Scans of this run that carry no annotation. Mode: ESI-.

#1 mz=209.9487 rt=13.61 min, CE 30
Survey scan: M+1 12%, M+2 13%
61.987 Th, 999 / 209.949 Th, 714

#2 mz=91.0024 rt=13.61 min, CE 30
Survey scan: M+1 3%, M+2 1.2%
82.273 Th, 999 / 62.390 Th, 956 / 62.319 Th, 945 / 65.002 Th, 909

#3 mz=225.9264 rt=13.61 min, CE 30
61.987 Th, 999 / 225.926 Th, 594 / 216.365 Th, 28

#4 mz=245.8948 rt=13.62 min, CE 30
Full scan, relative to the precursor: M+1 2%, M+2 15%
61.987 Th, 999 / 245.895 Th, 461 / 199.901 Th, 435

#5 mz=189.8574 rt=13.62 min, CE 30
143.864 Th, 999 / 161.875 Th, 481 / 61.987 Th, 172 / 189.858 Th, 151

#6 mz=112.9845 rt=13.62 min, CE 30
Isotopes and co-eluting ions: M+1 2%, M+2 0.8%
68.995 Th, 999 / 98.504 Th, 639 / 87.232 Th, 587 / 60.816 Th, 571 / 62.370 Th, 518

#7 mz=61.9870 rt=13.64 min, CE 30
61.987 Th, 999

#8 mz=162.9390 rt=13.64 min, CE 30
61.987 Th, 999

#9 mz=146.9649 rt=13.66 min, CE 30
61.987 Th, 999

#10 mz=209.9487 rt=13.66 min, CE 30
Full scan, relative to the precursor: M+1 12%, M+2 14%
61.987 Th, 999 / 209.949 Th, 744

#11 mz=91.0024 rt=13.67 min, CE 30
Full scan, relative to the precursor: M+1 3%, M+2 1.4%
75.843 Th, 999 / 69.659 Th, 962 / 67.931 Th, 871 / 53.155 Th, 863 / 68.058 Th, 816

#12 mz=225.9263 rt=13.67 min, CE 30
61.987 Th, 999 / 225.927 Th, 663

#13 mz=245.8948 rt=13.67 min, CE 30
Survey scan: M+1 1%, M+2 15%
61.987 Th, 999 / 199.901 Th, 373 / 245.895 Th, 345

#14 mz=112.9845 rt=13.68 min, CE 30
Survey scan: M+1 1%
68.995 Th, 999 / 94.022 Th, 745 / 109.228 Th, 646 / 83.106 Th, 639 / 82.370 Th, 612 / 77.209 Th, 594

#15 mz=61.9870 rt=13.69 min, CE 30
61.987 Th, 999

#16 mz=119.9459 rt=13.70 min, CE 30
61.987 Th, 999 / 55.381 Th, 65 / 68.532 Th, 58 / 54.831 Th, 54 / 72.842 Th, 54

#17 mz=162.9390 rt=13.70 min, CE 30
61.987 Th, 999

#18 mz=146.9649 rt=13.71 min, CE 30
61.987 Th, 999

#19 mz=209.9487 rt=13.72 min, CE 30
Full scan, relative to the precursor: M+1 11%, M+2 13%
61.987 Th, 999 / 209.949 Th, 795

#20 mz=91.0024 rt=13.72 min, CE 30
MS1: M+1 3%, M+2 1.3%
77.921 Th, 999 / 74.066 Th, 863 / 77.108 Th, 833 / 85.903 Th, 821 / 77.927 Th, 799 / 70.979 Th, 759 / 73.011 Th, 722

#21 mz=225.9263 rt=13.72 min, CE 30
61.987 Th, 999 / 225.926 Th, 640 / 216.355 Th, 22

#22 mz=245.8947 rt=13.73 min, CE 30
61.987 Th, 999 / 245.895 Th, 420 / 199.901 Th, 392

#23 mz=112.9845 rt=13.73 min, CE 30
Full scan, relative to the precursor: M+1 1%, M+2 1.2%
68.994 Th, 999 / 86.046 Th, 907 / 87.218 Th, 892 / 84.675 Th, 796 / 105.568 Th, 795 / 79.211 Th, 762 / 77.374 Th, 761 / 85.786 Th, 736

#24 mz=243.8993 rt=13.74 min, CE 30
61.987 Th, 999 / 197.906 Th, 440 / 243.899 Th, 399

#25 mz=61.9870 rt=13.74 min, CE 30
61.987 Th, 999

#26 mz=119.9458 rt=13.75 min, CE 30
61.987 Th, 999 / 93.493 Th, 63 / 58.224 Th, 62 / 99.301 Th, 61 / 73.088 Th, 61 / 104.435 Th, 59 / 90.571 Th, 55

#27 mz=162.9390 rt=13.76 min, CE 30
61.987 Th, 999

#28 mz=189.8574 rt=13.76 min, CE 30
143.864 Th, 999 / 161.875 Th, 479 / 61.987 Th, 183 / 189.858 Th, 145

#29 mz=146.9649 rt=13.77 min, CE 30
61.987 Th, 999

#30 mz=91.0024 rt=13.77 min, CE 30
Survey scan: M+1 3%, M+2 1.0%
63.082 Th, 999

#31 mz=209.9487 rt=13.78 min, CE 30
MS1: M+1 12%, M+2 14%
61.987 Th, 999 / 209.949 Th, 724

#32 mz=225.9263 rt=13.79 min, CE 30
61.987 Th, 999 / 225.926 Th, 719

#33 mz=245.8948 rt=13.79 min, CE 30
61.987 Th, 999 / 245.895 Th, 464 / 199.901 Th, 411

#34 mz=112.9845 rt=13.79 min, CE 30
68.994 Th, 999 / 83.835 Th, 702 / 53.948 Th, 618 / 69.724 Th, 616 / 71.796 Th, 577

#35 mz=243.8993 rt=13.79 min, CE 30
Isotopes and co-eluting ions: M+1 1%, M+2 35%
61.987 Th, 999 / 243.899 Th, 475 / 197.906 Th, 466 / 216.764 Th, 28

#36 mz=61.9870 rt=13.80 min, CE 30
61.987 Th, 999

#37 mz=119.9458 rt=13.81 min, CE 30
61.987 Th, 999 / 88.533 Th, 53 / 52.384 Th, 47

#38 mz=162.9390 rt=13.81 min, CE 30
61.987 Th, 999

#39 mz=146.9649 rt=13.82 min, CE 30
61.987 Th, 999

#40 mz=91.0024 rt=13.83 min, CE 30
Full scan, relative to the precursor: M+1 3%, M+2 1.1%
83.855 Th, 999 / 64.526 Th, 947 / 83.581 Th, 917 / 88.074 Th, 879

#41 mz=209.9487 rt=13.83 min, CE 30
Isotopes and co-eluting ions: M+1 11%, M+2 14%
61.987 Th, 999 / 209.949 Th, 716

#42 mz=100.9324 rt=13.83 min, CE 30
100.932 Th, 999 / 73.028 Th, 672 / 59.013 Th, 497 / 50.917 Th, 97

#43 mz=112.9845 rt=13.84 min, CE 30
66.927 Th, 999 / 64.750 Th, 970 / 68.994 Th, 966

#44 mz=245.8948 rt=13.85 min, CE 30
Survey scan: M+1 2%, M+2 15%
61.987 Th, 999 / 245.895 Th, 420 / 199.901 Th, 397 / 216.961 Th, 40

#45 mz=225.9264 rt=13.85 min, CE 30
61.987 Th, 999 / 225.926 Th, 470

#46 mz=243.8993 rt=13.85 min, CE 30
61.987 Th, 999 / 243.899 Th, 499 / 197.906 Th, 438

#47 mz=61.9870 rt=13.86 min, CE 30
61.987 Th, 999

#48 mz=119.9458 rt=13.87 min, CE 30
61.987 Th, 999 / 111.661 Th, 55

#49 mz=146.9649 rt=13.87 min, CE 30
61.987 Th, 999

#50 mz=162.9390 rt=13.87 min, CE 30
61.987 Th, 999 / 116.920 Th, 25

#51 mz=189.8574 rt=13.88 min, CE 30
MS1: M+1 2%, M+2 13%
143.864 Th, 999 / 161.875 Th, 464 / 61.987 Th, 185 / 189.857 Th, 147

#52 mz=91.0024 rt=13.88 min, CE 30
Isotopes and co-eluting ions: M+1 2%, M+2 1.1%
87.376 Th, 999 / 72.039 Th, 894 / 89.010 Th, 887 / 50.501 Th, 863 / 75.542 Th, 859

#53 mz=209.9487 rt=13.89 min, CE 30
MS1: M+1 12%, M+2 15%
61.987 Th, 999 / 209.949 Th, 766

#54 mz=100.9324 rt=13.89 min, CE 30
100.932 Th, 999 / 73.028 Th, 941 / 59.013 Th, 655 / 71.013 Th, 181

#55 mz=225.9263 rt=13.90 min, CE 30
61.987 Th, 999 / 225.927 Th, 611

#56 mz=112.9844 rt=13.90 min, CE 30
68.994 Th, 999 / 58.746 Th, 857

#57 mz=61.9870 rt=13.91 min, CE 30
61.987 Th, 999

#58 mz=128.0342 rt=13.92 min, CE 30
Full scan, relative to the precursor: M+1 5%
128.034 Th, 999 / 55.818 Th, 21

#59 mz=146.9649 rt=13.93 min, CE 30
61.987 Th, 999

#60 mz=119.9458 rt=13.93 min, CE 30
61.987 Th, 999 / 74.381 Th, 57 / 107.994 Th, 55 / 100.205 Th, 51

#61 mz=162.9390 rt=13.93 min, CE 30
61.987 Th, 999 / 116.919 Th, 26

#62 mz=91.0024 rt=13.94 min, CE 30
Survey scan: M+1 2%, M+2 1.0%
80.903 Th, 999 / 85.680 Th, 954

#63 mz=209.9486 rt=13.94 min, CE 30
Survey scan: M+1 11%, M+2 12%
61.987 Th, 999 / 209.949 Th, 807

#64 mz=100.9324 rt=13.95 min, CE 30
100.932 Th, 999 / 73.028 Th, 657 / 59.013 Th, 472 / 96.873 Th, 113

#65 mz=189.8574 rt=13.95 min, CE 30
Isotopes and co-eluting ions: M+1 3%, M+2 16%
143.864 Th, 999 / 161.875 Th, 499 / 61.987 Th, 207 / 189.857 Th, 174 / 72.067 Th, 23

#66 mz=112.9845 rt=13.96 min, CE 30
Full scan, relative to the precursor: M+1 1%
105.425 Th, 999 / 84.620 Th, 991 / 60.996 Th, 894 / 107.966 Th, 885

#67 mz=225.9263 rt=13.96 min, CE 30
61.987 Th, 999 / 225.926 Th, 650

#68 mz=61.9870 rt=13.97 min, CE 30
61.987 Th, 999

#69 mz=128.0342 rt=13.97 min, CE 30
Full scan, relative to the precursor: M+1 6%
128.034 Th, 999 / 98.049 Th, 22

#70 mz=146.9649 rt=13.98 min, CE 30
61.987 Th, 999

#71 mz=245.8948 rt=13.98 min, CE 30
61.987 Th, 999 / 199.901 Th, 379 / 245.895 Th, 351 / 216.271 Th, 35

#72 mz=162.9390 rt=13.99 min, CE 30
61.987 Th, 999 / 116.920 Th, 26

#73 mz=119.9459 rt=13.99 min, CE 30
61.987 Th, 999 / 89.879 Th, 61 / 52.810 Th, 43

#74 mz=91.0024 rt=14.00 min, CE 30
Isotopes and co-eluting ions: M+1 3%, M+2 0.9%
82.364 Th, 999

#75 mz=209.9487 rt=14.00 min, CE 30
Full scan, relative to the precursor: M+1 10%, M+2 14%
61.987 Th, 999 / 209.949 Th, 739

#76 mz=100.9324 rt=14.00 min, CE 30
100.932 Th, 999 / 73.028 Th, 536 / 59.013 Th, 386 / 71.013 Th, 93

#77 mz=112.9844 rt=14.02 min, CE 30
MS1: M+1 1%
68.994 Th, 999 / 72.626 Th, 837 / 93.956 Th, 825 / 94.867 Th, 778 / 82.800 Th, 717

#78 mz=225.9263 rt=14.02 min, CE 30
61.987 Th, 999 / 225.926 Th, 521

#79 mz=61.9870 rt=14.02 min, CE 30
61.987 Th, 999

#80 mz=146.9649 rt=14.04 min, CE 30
61.987 Th, 999

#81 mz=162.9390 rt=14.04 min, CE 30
61.987 Th, 999 / 116.920 Th, 26

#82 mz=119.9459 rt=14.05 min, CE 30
61.987 Th, 999 / 116.899 Th, 57 / 65.225 Th, 50 / 107.066 Th, 49 / 82.459 Th, 49 / 74.418 Th, 45

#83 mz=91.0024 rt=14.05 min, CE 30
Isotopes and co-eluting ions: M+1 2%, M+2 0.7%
77.130 Th, 999 / 82.929 Th, 988 / 50.325 Th, 966 / 86.272 Th, 918 / 56.211 Th, 907 / 52.890 Th, 887 / 68.364 Th, 870

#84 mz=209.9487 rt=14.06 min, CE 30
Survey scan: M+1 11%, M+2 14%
61.987 Th, 999 / 209.949 Th, 913

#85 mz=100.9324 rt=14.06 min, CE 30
100.933 Th, 999 / 73.028 Th, 469 / 59.013 Th, 337 / 97.112 Th, 76

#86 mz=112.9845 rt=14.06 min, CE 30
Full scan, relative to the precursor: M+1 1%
68.994 Th, 999 / 63.993 Th, 811 / 51.767 Th, 732 / 53.523 Th, 704

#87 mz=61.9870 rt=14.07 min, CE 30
61.987 Th, 999

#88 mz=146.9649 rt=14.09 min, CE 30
61.987 Th, 999

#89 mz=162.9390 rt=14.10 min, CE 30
61.987 Th, 999 / 116.920 Th, 25

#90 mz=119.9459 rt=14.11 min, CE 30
61.987 Th, 999 / 81.983 Th, 55 / 53.357 Th, 42 / 53.371 Th, 41 / 58.009 Th, 40 / 69.613 Th, 39

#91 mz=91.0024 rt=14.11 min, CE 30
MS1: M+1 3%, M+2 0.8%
62.505 Th, 999 / 59.943 Th, 789

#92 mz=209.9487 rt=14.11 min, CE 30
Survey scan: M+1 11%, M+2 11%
61.987 Th, 999 / 209.949 Th, 763

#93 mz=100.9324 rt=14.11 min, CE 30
100.932 Th, 999 / 73.028 Th, 499 / 59.013 Th, 139 / 83.945 Th, 60

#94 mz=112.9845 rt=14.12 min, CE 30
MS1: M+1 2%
68.994 Th, 999 / 52.377 Th, 799 / 80.638 Th, 674 / 62.414 Th, 673 / 53.179 Th, 600

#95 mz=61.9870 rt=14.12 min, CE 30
61.987 Th, 999

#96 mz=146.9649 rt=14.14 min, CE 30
61.987 Th, 999

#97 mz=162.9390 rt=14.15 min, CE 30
61.987 Th, 999 / 116.920 Th, 21

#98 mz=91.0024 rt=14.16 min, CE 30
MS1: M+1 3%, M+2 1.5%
75.755 Th, 999 / 69.930 Th, 887 / 50.822 Th, 886 / 65.778 Th, 830

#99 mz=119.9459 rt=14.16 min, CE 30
61.987 Th, 999 / 50.038 Th, 48 / 82.859 Th, 48 / 79.350 Th, 47 / 60.270 Th, 45

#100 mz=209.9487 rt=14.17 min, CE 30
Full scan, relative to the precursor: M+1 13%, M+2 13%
61.987 Th, 999 / 209.949 Th, 778

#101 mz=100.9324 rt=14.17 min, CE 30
100.932 Th, 999 / 73.028 Th, 336 / 59.013 Th, 299 / 71.012 Th, 82

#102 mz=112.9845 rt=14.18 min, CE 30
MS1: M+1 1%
68.994 Th, 999 / 71.033 Th, 687 / 82.738 Th, 682 / 60.402 Th, 629 / 55.780 Th, 610 / 85.028 Th, 599 / 60.641 Th, 586 / 95.277 Th, 575 / 61.532 Th, 549 / 58.834 Th, 542

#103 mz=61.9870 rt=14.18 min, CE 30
61.987 Th, 999

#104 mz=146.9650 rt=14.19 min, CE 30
61.987 Th, 999

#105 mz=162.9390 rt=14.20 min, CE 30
61.987 Th, 999 / 116.920 Th, 32

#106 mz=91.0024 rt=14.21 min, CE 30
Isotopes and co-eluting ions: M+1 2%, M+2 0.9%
71.803 Th, 999 / 51.048 Th, 905

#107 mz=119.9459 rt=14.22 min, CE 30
61.987 Th, 999 / 72.569 Th, 39 / 56.280 Th, 38 / 64.459 Th, 37 / 59.287 Th, 35

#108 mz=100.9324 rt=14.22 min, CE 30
100.932 Th, 999 / 73.028 Th, 284 / 59.013 Th, 197 / 74.922 Th, 54

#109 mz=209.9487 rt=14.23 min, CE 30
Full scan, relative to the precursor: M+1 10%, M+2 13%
61.987 Th, 999 / 209.949 Th, 641

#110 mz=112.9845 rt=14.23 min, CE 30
68.326 Th, 999 / 66.650 Th, 966 / 64.992 Th, 933 / 62.453 Th, 900

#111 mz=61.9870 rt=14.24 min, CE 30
61.987 Th, 999

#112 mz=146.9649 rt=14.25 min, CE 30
61.987 Th, 999

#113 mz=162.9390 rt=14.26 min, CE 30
61.987 Th, 999 / 116.920 Th, 24

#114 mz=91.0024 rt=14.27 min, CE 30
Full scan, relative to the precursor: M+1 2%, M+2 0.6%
73.073 Th, 999 / 53.989 Th, 831 / 74.913 Th, 770 / 57.080 Th, 729 / 51.915 Th, 698 / 55.072 Th, 690 / 59.943 Th, 686 / 69.879 Th, 642 / 57.913 Th, 622 / 64.949 Th, 586

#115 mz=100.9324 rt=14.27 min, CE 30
100.932 Th, 999 / 73.028 Th, 244 / 59.013 Th, 158 / 71.013 Th, 55 / 88.873 Th, 37

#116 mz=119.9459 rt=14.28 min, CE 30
61.987 Th, 999 / 60.210 Th, 36 / 84.929 Th, 33

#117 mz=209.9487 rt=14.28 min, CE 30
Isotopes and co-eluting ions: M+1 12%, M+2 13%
61.987 Th, 999 / 209.949 Th, 722

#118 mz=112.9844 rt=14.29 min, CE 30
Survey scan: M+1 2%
88.888 Th, 999 / 107.783 Th, 983 / 64.182 Th, 776 / 50.184 Th, 721

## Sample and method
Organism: Arabidopsis thaliana
MS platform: Thermo Q Exactive HF hybrid Orbitrap
This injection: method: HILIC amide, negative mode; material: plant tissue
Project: Arabidopsis Nit1 knockout metabolomics
Repository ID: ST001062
